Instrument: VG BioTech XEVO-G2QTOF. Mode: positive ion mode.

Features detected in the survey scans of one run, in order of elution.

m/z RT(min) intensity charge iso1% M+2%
735.155 2.73 5.2e2 - - -
708.203 2.73 8.6e2 - - -
339.155 2.73 1.0e3 - - -
137.059 2.73 5.3e2 - - -
125.059 2.73 5.2e2 - - -
298.200 2.73 7.0e2 - - -
737.157 2.73 6.7e2 - - -
295.059 2.73 6.4e2 - - -
274.069 2.73 4.5e2 - - -
735.654 2.74 1.3e3 - - -
727.218 2.74 9.6e2 - - -
287.119 2.74 4.3e2 - - -
736.675 2.74 1.0e3 - - -
132.044 2.74 8.8e2 - - -
763.114 2.74 8.1e2 - - -
706.176 2.74 4.9e2 - - -
295.064 2.74 4.6e2 - - -
382.061 2.74 4.4e2 - - -
809.124 2.74 1.1e3 - - -
1089.746 2.74 1.0e3 - - -
1116.702 2.74 5.4e2 - - -
559.111 2.74 5.2e2 2 65 -
321.141 2.74 4.4e2 - - -
661.167 2.74 9.2e2 - - -
1419.395 2.74 7.8e2 - - -
320.173 2.74 4.6e2 - - -
716.106 2.74 6.5e2 - - -
1470.323 2.74 5.1e2 - - -
158.116 2.74 4.7e2 - - -
736.657 2.75 1.3e3 - - -
735.640 2.75 7.2e2 - - -
748.153 2.75 6.6e2 - - -
207.136 2.75 4.9e2 - - -
1115.205 2.75 4.3e2 - - -
718.120 2.75 9.0e2 - - -
1415.363 2.75 6.9e2 - - -
223.133 2.75 5.5e2 - - -
913.702 2.75 5.5e2 - - -
737.168 2.75 7.8e2 1 29 -
762.616 2.75 5.2e2 - - -
763.100 2.75 4.5e2 - - -
1469.275 2.75 4.3e2 - - -
1116.203 2.75 1.2e3 1 62 -
499.139 2.75 6.6e2 1 25 -
719.136 2.75 4.6e2 - - -
1090.748 2.75 1.4e3 1 28 -
1471.295 2.75 1.1e3 1 39 13
351.144 2.75 9.1e2 - - -
913.203 2.75 7.7e2 - - -
1415.382 2.75 7.6e2 1 91 -
727.229 2.75 7.4e2 - - -
718.111 2.75 5.8e2 - - -
734.646 2.75 4.5e2 - - -
913.214 2.76 7.6e2 - - -
1091.263 2.76 6.5e2 1 29 -
1089.240 2.76 5.9e2 - - -
516.122 2.76 5.7e2 - - -
804.159 2.76 5.3e2 - - -
1443.837 2.76 5.2e2 1 84 -
157.049 2.76 6.9e2 - - -
1470.297 2.76 1.2e3 - - -
166.086 2.76 8.7e2 - - -
139.039 2.76 5.0e2 - - -
1444.831 2.76 4.5e2 - - -
600.079 2.76 4.3e2 - - -
1089.748 2.76 1.0e3 - - -
1468.282 2.76 4.3e2 1 132 -
519.145 2.76 6.2e2 1 25 -
712.202 2.76 5.1e2 - - -
761.103 2.76 5.0e2 - - -
734.642 2.76 5.0e2 2 121 -
175.060 2.77 7.9e2 - - -
1444.342 2.77 6.6e2 - - -
320.167 2.77 6.1e2 - - -
1416.363 2.77 6.0e2 - - -
662.177 2.77 5.7e2 - - -
728.220 2.77 4.5e2 - - -
296.185 2.77 6.2e2 - - -
803.158 2.77 5.6e2 - - -
157.051 2.77 4.8e2 - - -
403.579 2.77 4.8e2 - - -
559.106 2.77 4.7e2 1 39 -
205.122 2.77 8.8e2 1 22 -
801.126 2.77 4.9e2 - - -
658.155 2.77 1.1e3 - - -
205.127 2.77 6.0e2 - - -
1415.358 2.77 7.7e2 - - -
356.110 2.77 6.3e2 1 27 -
706.168 2.77 6.0e2 - - -
519.136 2.77 4.8e2 - - -
499.147 2.78 6.5e2 - - -
659.161 2.78 7.3e2 - - -
403.149 2.78 7.2e2 1 36 -
1089.728 2.78 5.2e2 - - -
274.065 2.78 4.7e2 - - -
213.076 2.78 1.2e3 - - -
748.155 2.78 5.0e2 - - -
1470.300 2.78 7.6e2 - - -
352.143 2.78 5.7e2 - - -
320.172 2.78 4.9e2 1 18 -
735.663 2.78 5.3e2 - - -
196.061 2.79 7.4e2 - - -
345.133 2.79 1.2e3 - - -
181.049 2.79 4.6e2 - - -
164.041 2.79 6.3e2 - - -
913.270 2.79 6.0e2 - - -
706.181 2.79 5.2e2 - - -
913.289 2.80 1.4e3 1 39 19
736.165 2.80 6.8e2 - - -
325.089 2.80 5.9e2 - - -
206.100 2.80 5.4e2 - - -
911.273 2.80 4.8e2 - - -
139.039 2.80 4.5e2 - - -
499.140 2.80 4.9e2 - - -
1415.338 2.80 4.4e2 - - -
913.302 2.80 8.3e2 - - -
803.122 2.80 5.7e2 - - -
762.092 2.80 4.5e2 - - -
1417.408 2.80 5.7e2 - - -
727.208 2.80 4.4e2 - - -
281.099 2.80 1.3e3 - - -
443.220 2.80 4.8e2 - - -
327.121 2.81 6.7e2 1 29 -
661.166 2.81 1.1e3 - - -
499.123 2.81 7.6e2 - - -
658.165 2.81 5.4e2 - - -
565.242 2.82 1.3e3 - - -
443.227 2.82 6.8e2 - - -
249.125 2.82 4.9e2 - - -
413.142 2.82 1.3e3 - - -
1417.431 2.82 4.3e2 - - -
499.119 2.82 6.1e2 - - -
318.159 2.82 4.3e2 - - -
659.164 2.82 5.1e2 - - -
747.151 2.83 9.9e2 - - -
658.155 2.83 7.4e2 - - -
189.074 2.83 4.8e2 - - -
249.123 2.83 4.2e2 - - -
406.206 2.83 9.5e2 1 22 -
337.088 2.83 5.4e2 - - -
712.207 2.83 5.4e2 - - -
137.059 2.83 1.0e3 - - -
1415.384 2.83 7.1e2 - - -
1416.353 2.83 6.3e2 - - -
182.088 2.83 7.8e2 - - -
736.172 2.83 5.6e2 - - -
469.112 2.83 4.5e2 - - -
735.657 2.84 5.4e2 - - -
1419.380 2.84 9.3e2 - - -
341.082 2.84 1.1e3 1 17 -
337.092 2.84 9.5e2 - - -
405.167 2.84 8.5e2 - - -
519.150 2.84 4.7e2 - - -
318.152 2.84 4.3e2 - - -
689.164 2.84 5.9e2 - - -
454.171 2.84 9.5e2 1 29 -
1089.746 2.84 6.2e2 1 94 31
223.135 2.85 4.9e2 - - -
518.147 2.85 8.7e2 - - -
341.086 2.85 8.0e2 1 21 -
110.020 2.85 6.2e2 - - -
661.164 2.85 5.2e2 - - -
1090.265 2.85 6.2e2 - - -
1090.245 2.86 7.4e2 - - -
535.146 2.86 6.5e2 - - -
182.080 2.86 6.2e2 - - -
1089.727 2.86 5.0e2 - - -
499.125 2.86 1.1e3 1 29 -
735.652 2.86 7.2e2 - - -
448.112 2.86 5.9e2 - - -
382.061 2.86 5.1e2 - - -
313.071 2.86 4.6e2 - - -
1444.853 2.86 4.3e2 - - -
1413.362 2.86 5.6e2 - - -
469.102 2.86 5.1e2 - - -
1091.252 2.86 4.7e2 - - -
518.135 2.86 8.8e2 - - -
223.133 2.87 5.4e2 - - -
726.222 2.87 9.1e2 - - -
706.169 2.87 8.0e2 - - -
689.176 2.87 5.8e2 1 49 -
712.208 2.87 5.8e2 - - -
469.119 2.87 5.3e2 - - -
323.122 2.87 5.1e2 - - -
448.118 2.87 6.4e2 - - -
735.146 2.87 5.8e2 - - -
689.164 2.87 5.6e2 - - -
1089.243 2.87 5.2e2 - - -
499.131 2.87 9.8e2 - - -
1444.346 2.87 4.9e2 - - -
659.158 2.88 4.6e2 - - -
296.064 2.88 5.9e2 - - -
205.122 2.88 7.2e2 - - -
158.959 2.88 6.4e2 - - -
244.144 2.88 5.7e2 - - -
1088.738 2.88 4.6e2 2 101 -
948.314 2.88 4.3e2 1 38 -
163.074 2.88 1.0e3 - - -
1416.397 2.88 7.8e2 - - -
736.658 2.88 7.6e2 - - -
